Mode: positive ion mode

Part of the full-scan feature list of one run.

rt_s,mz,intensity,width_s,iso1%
1084,378.837,3.3e1,3,-
1085,257.850,1.2e2,27,-
1085,478.682,5.6e1,10,-
1085,288.889,4.3e1,6,-
1085,409.765,3.5e1,4,-
1085,476.682,3.4e1,5,-
1085,514.683,3.2e1,4,-
1086,159.966,1.1e2,59,-
1086,480.686,6.2e1,7,-
1086,386.834,5.9e1,8,-
1086,487.722,4.8e1,5,-
1086,400.747,4.5e1,3,-
1086,253.853,1.1e2,19,-
1086,405.751,5.8e1,2,-
1086,441.757,4.3e1,9,-
1086,277.857,4.2e1,11,-
1086,495.687,3.4e1,9,-
1087,256.855,1.2e2,4,-
1087,255.852,8.3e1,23,-
1087,399.744,5.5e1,8,-
1087,126.969,3.6e1,8,-
1087,248.862,5.4e1,4,-
1087,341.811,3.9e1,8,-
1087,545.649,3.3e1,5,-
1088,261.859,9.6e1,4,-
1088,403.744,6.1e1,16,-
1088,400.741,4.6e1,4,-
1088,444.759,4.1e1,3,-
1088,438.756,3.3e1,7,-
1088,297.874,5.3e1,8,-
1088,407.750,4.5e1,16,-
1088,339.811,4.0e1,7,-
1089,383.836,9.5e1,7,-
1089,401.742,6.7e1,7,-
1089,402.746,6.1e1,10,-
1089,386.838,7.9e1,5,-
1089,296.872,5.6e1,5,-
1089,404.751,5.2e1,6,-
1090,299.872,4.9e1,5,-
1090,342.816,3.3e1,8,-
1090,491.729,4.9e1,6,-
1090,443.748,4.1e1,5,-
1091,304.868,9.1e1,8,-
1091,485.729,5.2e1,5,-
1091,377.836,3.8e1,4,-
1091,261.854,8.0e1,2,-
1092,276.885,4.1e1,10,-
1092,345.900,4.1e1,3,-
1092,345.805,4.0e1,8,-
1092,382.834,1.1e2,12,-
1092,255.848,6.1e1,5,-
1092,487.730,5.8e1,10,-
1093,379.837,6.4e1,13,-
1093,145.927,5.0e1,8,-
1093,301.851,5.0e1,13,-
1093,172.959,3.5e1,4,-
1093,256.849,9.9e1,9,-
1093,339.811,4.6e1,4,-
1093,177.053,4.2e1,34,-
1093,406.754,3.6e1,5,-
1094,385.835,7.7e1,51,-
1094,347.892,3.5e1,6,-
1094,381.834,7.9e1,13,-
1094,487.738,5.6e1,12,-
1095,443.765,3.8e1,5,-
1095,155.971,3.4e1,5,-
1096,401.741,5.1e1,7,-
1096,248.863,4.3e1,6,-
1096,376.833,3.7e1,5,-
1096,601.622,3.2e1,8,-
1097,446.761,3.2e1,6,-
1097,484.732,3.5e1,5,-
1097,544.646,3.4e1,6,-
1098,256.852,7.8e1,7,-
1098,489.737,6.1e1,13,-
1098,145.927,5.7e1,10,-
1098,289.882,4.6e1,8,-
1098,493.739,3.5e1,2,-
1099,388.833,5.2e1,4,-
1099,304.845,3.8e1,4,-
1099,444.750,3.7e1,9,-
1100,485.734,5.5e1,12,-
1100,343.805,4.5e1,6,-
1100,488.729,4.3e1,4,-
1101,382.835,1.1e2,33,-
1101,296.872,3.3e1,4,-
1101,483.726,3.2e1,5,-
1101,383.834,1.0e2,32,-
1101,402.738,3.6e1,5,-
1102,448.749,3.2e1,5,-
1102,379.831,5.8e1,18,-
1102,407.746,3.6e1,8,-
1103,147.937,6.5e1,7,-
1103,300.866,6.4e1,4,-
1103,484.739,3.4e1,6,-
1103,491.742,5.4e1,4,-
1103,377.836,5.1e1,6,-
1103,339.809,5.1e1,8,-
1104,405.749,4.4e1,5,-
1105,386.833,8.7e1,26,-
1105,248.861,3.7e1,2,-
1105,144.964,3.6e1,6,-
1105,343.808,4.9e1,6,-
1106,384.833,1.1e2,46,-
1106,149.932,4.8e1,15,-
1106,261.856,4.5e1,3,-
1106,401.739,4.1e1,17,-
1107,483.724,3.4e1,6,-
1107,297.863,3.3e1,4,-
1107,487.737,5.0e1,6,-
1107,486.733,4.0e1,11,-
1108,297.076,4.6e1,15,-
1108,140.950,6.7e1,9,-
1108,156.968,3.6e1,11,-
1108,493.729,3.5e1,8,-
1109,147.941,6.5e1,4,-
1109,485.742,4.4e1,10,-
1109,345.808,3.9e1,14,-
1109,248.860,3.7e1,6,-
1110,380.835,1.2e2,49,-
1110,377.832,4.2e1,4,-
1110,177.053,3.2e1,19,-
1110,139.962,1.1e2,31,-
1110,381.832,6.2e1,7,-
1110,379.839,5.1e1,5,-
1111,116.954,3.9e1,2,-
1111,340.806,3.7e1,16,-
1111,403.741,4.2e1,4,-
1111,126.964,3.4e1,10,-
1112,256.852,5.4e1,12,-
1112,488.740,5.2e1,15,-
1112,342.811,4.7e1,22,-
1112,344.807,3.9e1,29,-
1113,388.836,5.9e1,15,-
1113,491.738,5.0e1,9,-
1113,138.972,3.8e1,10,-
1114,297.080,4.7e1,7,-
1114,405.742,3.9e1,13,-
1114,377.836,4.4e1,11,-
1115,144.963,3.7e1,9,-
1115,140.951,5.8e1,30,-
1116,339.813,5.6e1,23,-
1117,383.831,8.3e1,5,-
1118,379.837,4.8e1,8,-
1119,258.875,7.3e1,4,-
1119,287.884,4.9e1,10,-
1119,490.727,4.6e1,3,-
1119,118.939,3.6e1,3,-
1119,485.732,3.9e1,12,-
1120,263.860,3.4e1,3,-
1120,256.853,4.3e1,7,-
1120,345.803,3.8e1,5,-
1121,343.805,5.3e1,5,-
1121,147.932,4.6e1,6,-
1121,386.834,7.3e1,23,-
1121,116.953,4.1e1,6,-
1121,135.942,3.3e1,17,-
1122,246.860,5.7e1,15,-
1122,118.942,4.7e1,27,-
1122,185.987,3.8e1,6,-
1122,378.829,3.7e1,4,-
1123,488.744,3.5e1,5,-
1123,259.854,5.4e1,6,-
1123,487.733,5.2e1,10,-
1123,253.854,4.3e1,8,-
1125,117.957,3.7e1,7,-
1126,341.808,5.4e1,21,-
1126,378.834,3.9e1,7,-
1126,125.962,3.8e1,6,-
1127,149.936,5.3e1,5,-
1127,263.862,3.4e1,15,-
1127,380.833,8.0e1,14,-
1127,147.940,7.2e1,4,-
1127,116.955,5.0e1,4,-
1127,491.749,4.1e1,5,-
1127,490.738,3.8e1,5,-
1128,379.832,4.0e1,14,-
1128,388.839,3.9e1,5,-
1128,185.982,3.2e1,13,-
1129,342.808,5.3e1,29,-
1129,125.964,5.2e1,34,-
1129,345.812,4.7e1,6,-
1130,117.934,4.2e1,55,-
1130,223.062,3.4e1,19,-
1130,345.808,4.1e1,8,-
1131,259.853,3.9e1,8,-
1131,246.856,3.6e1,3,-
1131,146.952,3.6e1,8,-
1133,382.831,7.2e1,6,-
1134,177.052,3.7e1,13,-
1136,118.945,4.4e1,6,-
1136,378.829,3.5e1,8,-
1136,388.826,3.5e1,7,-
1136,343.807,4.2e1,11,-
1136,489.736,3.8e1,6,-
1136,117.932,3.8e1,5,-
1137,281.046,4.6e1,31,-
1138,138.968,3.5e1,5,-
1140,488.736,3.3e1,21,-
1141,487.735,3.8e1,5,-
1141,135.944,3.3e1,5,-
1143,138.969,3.7e1,7,-
1143,139.961,5.3e1,8,-
1143,223.063,3.3e1,11,-
1144,339.810,5.2e1,25,-
1145,384.833,5.2e1,5,-
1146,345.803,4.3e1,3,-
1146,344.806,4.7e1,15,-
1147,489.730,4.1e1,4,-
1147,147.942,7.5e1,19,-
1147,161.968,4.2e1,46,-
1148,297.077,6.8e1,37,-
1150,384.835,6.0e1,8,-
1150,281.048,5.0e1,16,-
1150,385.842,4.4e1,5,-
1150,117.959,3.8e1,7,-
1152,343.806,4.9e1,20,-
1152,379.839,3.4e1,3,-
1152,345.807,3.9e1,12,-
1153,140.950,3.8e1,7,-
1154,182.960,1.1e2,3,-
1155,118.943,4.6e1,11,-
1155,344.804,3.9e1,8,-
1155,381.833,3.7e1,10,-
1155,297.081,5.9e1,6,-
1155,185.986,3.3e1,11,-
1156,383.834,5.1e1,9,-
1156,342.804,4.8e1,13,-
1156,103.961,3.5e1,33,-
1158,384.829,5.6e1,3,-
1158,149.931,4.2e1,7,-
1160,297.073,6.4e1,7,-
1161,159.963,4.9e1,10,-
1163,342.812,3.8e1,4,-
1164,146.954,4.3e1,8,-
1165,147.949,5.1e1,4,-
1165,149.930,3.9e1,3,-
